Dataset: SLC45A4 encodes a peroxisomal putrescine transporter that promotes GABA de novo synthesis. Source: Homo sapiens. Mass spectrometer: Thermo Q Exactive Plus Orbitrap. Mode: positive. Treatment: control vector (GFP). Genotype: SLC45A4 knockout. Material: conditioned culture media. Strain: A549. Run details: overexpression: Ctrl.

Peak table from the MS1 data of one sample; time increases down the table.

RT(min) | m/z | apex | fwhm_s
15.83 | 433.284 | 3.8e4 | 3
15.84 | 141.114 | 9.4e4 | 197
15.84 | 192.123 | 8.7e4 | 362
15.84 | 370.244 | 5.1e4 | 143
15.85 | 164.092 | 9.2e4 | 139
15.85 | 113.046 | 9.1e4 | 92
15.85 | 132.077 | 7.6e4 | 131
15.85 | 193.118 | 5.7e4 | 133
15.85 | 158.067 | 4.5e4 | 18
15.85 | 182.139 | 4.5e4 | 27
15.85 | 147.076 | 1.5e5 | 72
15.85 | 176.103 | 8.7e4 | 19
15.85 | 132.066 | 6.0e4 | 134
15.85 | 178.072 | 3.7e4 | 3
15.87 | 120.066 | 1.1e5 | 82
15.87 | 404.249 | 7.1e4 | 158
15.87 | 187.144 | 4.5e4 | 18
15.87 | 250.057 | 4.1e4 | 6
15.87 | 459.304 | 8.0e4 | 157
15.87 | 249.073 | 7.6e4 | 69
15.87 | 195.114 | 7.4e4 | 6
15.87 | 481.317 | 6.9e4 | 61
15.87 | 148.060 | 6.1e4 | 73
15.87 | 114.067 | 5.3e4 | 165
15.87 | 240.925 | 5.1e4 | 42
15.87 | 336.202 | 4.5e4 | 19
15.87 | 606.369 | 4.4e4 | 2
15.87 | 185.081 | 3.9e4 | 14
15.87 | 222.149 | 3.9e4 | 5
15.88 | 333.153 | 4.9e4 | 46
15.88 | 222.170 | 4.3e4 | 10
15.88 | 209.078 | 4.2e4 | 9
15.88 | 183.102 | 1.4e5 | 165
15.88 | 130.050 | 9.3e4 | 95
15.88 | 117.030 | 5.0e4 | 61
15.88 | 213.160 | 4.0e4 | 6
15.88 | 214.180 | 3.8e4 | 2
15.89 | 124.040 | 3.7e4 | 5
15.90 | 322.186 | 1.5e5 | 151
15.90 | 241.105 | 4.1e4 | 5
